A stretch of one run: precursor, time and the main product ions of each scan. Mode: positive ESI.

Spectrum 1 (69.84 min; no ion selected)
(409.5, 50)
(453.9, 50)
(454.3, 50)
(494.8, 100)

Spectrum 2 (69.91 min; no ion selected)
(434.4, 33)
(434.6, 100)
(435.0, 100)
(435.2, 100)
(451.9, 33)
(526.7, 33)
(584.3, 67)
(586.0, 33)

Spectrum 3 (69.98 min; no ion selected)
(454.9, 100)
(463.7, 100)

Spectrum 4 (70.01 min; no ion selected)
(598.1, 100)
(629.9, 67)

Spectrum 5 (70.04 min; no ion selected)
(427.1, 67)
(434.4, 67)
(434.7, 67)
(435.0, 100)
(435.3, 33)
(436.4, 33)
(437.0, 33)
(451.9, 33)

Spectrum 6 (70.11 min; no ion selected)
(454.3, 100)
(468.3, 100)
(725.2, 100)
(1065.3, 100)

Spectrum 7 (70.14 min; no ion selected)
(569.6, 100)
(648.5, 100)
(794.4, 100)

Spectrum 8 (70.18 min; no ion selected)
(434.2, 50)
(434.4, 100)
(434.6, 50)
(435.2, 50)
(436.4, 50)
(458.4, 100)
(464.8, 50)
(697.8, 50)
(892.4, 50)

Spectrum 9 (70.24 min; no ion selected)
(453.1, 100)
(528.2, 100)
(536.6, 100)

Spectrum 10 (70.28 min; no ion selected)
(1166.1, 100)

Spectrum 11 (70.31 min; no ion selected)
(434.3, 33)
(434.6, 33)
(434.8, 100)
(436.4, 33)
(436.8, 67)
(452.1, 33)
(452.4, 33)
(588.9, 33)

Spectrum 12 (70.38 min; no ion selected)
(409.3, 100)
(453.3, 100)
(453.9, 100)

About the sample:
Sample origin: Mus musculus
Instrument: ABI Sciex 4000 QTrap
Study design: Lipidomics of fibroblasts defective in peroxisome division factors (DLP1, NME3, Pex11β) compared with controls. Mouse embryonic fibroblasts from Drp1- and Pex11β-knockout mice are compared with wild type. Phospholipid composition was measured by targeted LC-MS/MS.
Material: cultured mouse embryonic fibroblasts
Method: reversed phase, PE detection
This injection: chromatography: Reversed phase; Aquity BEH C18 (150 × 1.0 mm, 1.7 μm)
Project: Lipidomics study of the cells defective in peroxisome division
